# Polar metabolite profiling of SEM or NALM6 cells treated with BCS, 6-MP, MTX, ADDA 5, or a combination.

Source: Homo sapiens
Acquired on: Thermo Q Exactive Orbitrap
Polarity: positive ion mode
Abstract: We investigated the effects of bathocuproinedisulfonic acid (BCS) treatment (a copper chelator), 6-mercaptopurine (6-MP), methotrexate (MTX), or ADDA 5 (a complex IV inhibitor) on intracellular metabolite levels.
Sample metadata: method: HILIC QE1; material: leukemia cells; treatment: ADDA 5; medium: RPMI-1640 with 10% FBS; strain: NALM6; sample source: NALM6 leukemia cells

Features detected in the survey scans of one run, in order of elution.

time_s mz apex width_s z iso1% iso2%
234 124.049 5.2e5 16 - - -
234 99.055 4.7e5 27 - - -
234 163.097 4.6e5 10 - - -
234 156.076 2.6e5 44 - - -
234 136.056 2.3e5 11 - - -
234 107.060 1.9e5 32 - - -
234 124.103 1.8e5 21 - - -
234 101.034 1.6e5 19 - - -
234 282.054 1.4e5 94 - - -
234 199.116 1.1e5 22 - - -
236 137.058 6.3e5 16 - - -
236 286.091 2.6e5 37 - - -
236 382.999 1.7e5 92 - - -
236 251.102 1.3e5 21 - - -
236 369.002 1.2e5 22 - - -
236 569.009 8.9e4 10 - - -
236 604.057 8.3e4 16 - - -
236 146.044 8.0e4 22 - - -
237 136.056 2.1e5 14 - - -
237 119.035 1.9e5 13 - - -
237 135.101 1.2e5 67 - - -
237 436.931 7.4e4 14 - - -
239 245.113 6.9e5 45 - - -
239 128.101 5.8e5 30 - - -
239 124.050 3.8e5 32 - - -
239 124.124 3.5e5 21 - - -
239 118.065 2.8e5 41 - - -
239 136.067 2.5e5 14 - - -
239 103.054 1.8e5 29 - - -
239 158.090 1.4e5 24 - - -
239 178.072 1.3e5 16 - - -
239 127.039 1.2e5 22 - - -
239 869.943 9.2e4 33 - - -
239 174.095 8.6e4 11 - - -
239 202.180 8.5e4 22 - - -
239 365.025 8.1e4 25 - - -
239 205.090 7.6e4 14 - - -
239 142.086 5.8e4 16 - - -
240 114.066 5.7e5 19 - - -
240 111.081 5.1e5 27 - - -
240 259.092 4.2e5 22 - - -
240 171.103 9.0e4 22 - - -
242 241.081 3.1e5 30 - - -
242 146.117 2.0e5 24 - - -
242 176.105 1.2e5 22 - - -
242 433.330 1.0e5 109 - - -
242 138.091 8.9e4 13 - - -
242 244.088 8.8e4 43 - - -
242 151.050 8.5e4 22 - - -
242 380.964 8.2e4 11 - - -
242 175.116 7.1e4 11 - - -
242 221.092 5.4e4 14 - - -
243 113.071 7.0e5 22 - - -
243 72.068 6.5e5 10 - - -
243 161.082 1.1e5 17 - - -
243 246.116 7.9e4 14 - - -
245 198.076 4.7e5 29 - - -
245 162.055 2.5e5 32 - - -
245 255.098 1.3e5 45 - - -
245 291.059 1.1e5 17 - - -
247 230.113 2.5e5 19 - - -
247 152.107 1.8e5 25 - - -
247 149.059 1.0e5 35 - - -
248 162.076 3.4e5 22 - - -
248 420.318 9.4e4 17 - - -
248 84.508 7.8e4 16 - - -
248 427.166 7.6e4 30 - - -
250 291.118 2.0e5 21 - - -
250 253.116 1.9e5 17 - - -
250 336.326 1.2e5 46 - - -
250 442.037 1.1e5 62 - - -
250 372.038 8.0e4 10 - - -
250 794.604 7.7e4 16 - - -
250 313.143 7.2e4 16 - - -
250 327.007 7.2e4 24 - - -
250 209.092 7.0e4 17 - - -
251 414.034 3.6e5 65 - - -
251 612.999 2.4e5 73 - - -
251 413.968 2.1e5 62 - - -
251 373.124 1.5e5 32 - - -
251 791.966 1.0e5 49 - - -
251 212.164 9.2e4 67 - - -
251 150.026 9.2e4 64 - - -
251 436.932 9.0e4 14 - - -
251 796.619 8.4e4 35 - - -
251 415.172 7.2e4 8 - - -
251 248.112 7.1e4 22 - - -
251 227.066 6.8e4 14 - - -
253 165.065 4.9e5 24 - - -
253 243.061 4.2e5 59 - - -
253 377.984 3.1e5 73 - - -
253 455.032 2.7e5 84 - - -
253 406.015 2.2e5 17 - - -
253 338.341 1.6e5 41 - - -
253 370.999 1.6e5 22 - - -
253 200.001 1.3e5 76 - - -
253 202.017 1.2e5 48 - - -
253 273.119 1.1e5 14 - - -
253 135.055 9.8e4 30 - - -
253 123.100 7.7e4 22 - - -
253 239.012 7.2e4 32 - - -
253 233.113 7.1e4 27 - - -
253 119.089 7.0e4 8 - - -
253 333.080 6.4e4 8 - - -
255 185.055 1.9e5 35 - - -
255 153.042 1.5e5 56 - - -
255 349.978 1.4e5 48 - - -
255 108.044 1.3e5 22 - - -
255 178.159 1.2e5 62 - - -
255 256.092 1.2e5 30 - - -
255 270.242 8.3e4 24 - - -
255 124.039 7.9e4 14 - - -
255 338.018 6.7e4 21 - - -
256 89.997 2.2e5 60 - - -
256 89.995 1.5e5 89 - - -
256 341.043 1.1e5 14 - - -
258 166.050 3.5e5 21 - - -
258 720.588 1.0e5 54 - - -
258 418.007 9.8e4 52 - - -
258 97.039 7.7e4 8 - - -
258 165.073 6.4e4 10 - - -
259 139.074 6.7e5 10 - - -
259 163.097 6.2e5 10 - - -
259 414.028 2.7e5 56 - - -
259 76.039 2.3e5 5 - - -
259 243.023 2.1e5 72 - - -
259 101.034 1.9e5 5 - - -
259 226.070 1.7e5 32 - - -
259 257.022 1.3e5 48 - - -
259 225.069 1.1e5 13 - - -
259 211.169 1.1e5 52 - - -
259 117.065 1.0e5 16 - - -
259 264.107 9.9e4 11 - - -
259 355.004 9.9e4 13 - - -
259 187.107 8.7e4 16 - - -
259 398.976 8.5e4 18 - - -
259 407.000 7.3e4 19 - - -
259 395.151 6.0e4 8 - - -
261 395.971 4.4e5 6 1 33 -
261 244.081 2.6e5 65 - - -
261 414.042 1.1e5 14 - - -
261 215.074 1.0e5 30 - - -
261 783.571 9.6e4 17 - - -
261 429.016 9.0e4 41 - - -
263 367.058 1.5e5 13 - - -
263 544.032 1.2e5 29 - - -
263 124.063 9.8e4 25 - - -
263 417.996 9.4e4 11 - - -
263 200.164 7.9e4 40 - - -
263 354.336 7.0e4 30 - - -
264 271.038 4.1e5 52 - - -
264 315.174 8.2e4 52 - - -
264 132.065 8.0e4 25 - - -
264 453.016 7.2e4 11 - - -
266 270.315 1.8e5 37 - - -
266 330.081 1.6e5 25 - - -
266 316.102 1.2e5 33 - - -
266 232.100 1.1e5 22 - - -
266 664.456 1.1e5 99 - - -
266 414.231 5.3e4 8 - - -
267 158.044 2.4e5 10 - - -
267 142.062 1.6e5 10 - - -
267 452.021 1.6e5 52 - - -
267 161.082 1.3e5 75 - - -
267 420.318 8.8e4 37 - - -
267 175.148 7.9e4 30 - - -
267 374.362 5.4e4 11 - - -
269 150.055 6.3e5 16 - - -
269 204.123 3.1e5 21 - - -
269 182.044 2.0e5 21 - - -
269 335.105 1.7e5 19 - - -
269 378.075 1.4e5 21 - - -
269 124.097 1.2e5 14 - - -
269 212.073 8.8e4 19 - - -
269 158.117 6.2e4 25 - - -
269 330.336 5.9e4 11 - - -
271 137.071 3.5e5 52 - - -
271 122.060 2.9e5 14 - - -
271 144.102 2.0e5 19 - - -
271 528.073 1.5e5 38 - - -
271 380.964 1.4e5 43 - - -
271 186.067 1.0e5 14 - - -
271 282.132 9.7e4 49 - - -
271 393.290 8.4e4 46 - - -
271 304.102 7.8e4 35 - - -
271 261.108 7.6e4 16 - - -
272 124.098 1.1e5 29 - - -
272 174.089 1.1e5 17 - - -
272 138.122 1.1e5 33 - - -
272 237.163 1.0e5 49 - - -
272 121.069 7.5e4 21 - - -
272 197.103 7.2e4 13 - - -
272 148.087 6.5e4 14 - - -
274 138.115 5.5e5 45 - - -
274 124.050 3.2e5 19 - - -
274 103.039 8.7e4 24 - - -
275 124.124 2.8e5 22 - - -
277 367.005 4.3e5 81 - - -
277 351.010 4.3e5 29 - - -
277 380.984 2.8e5 73 - - -
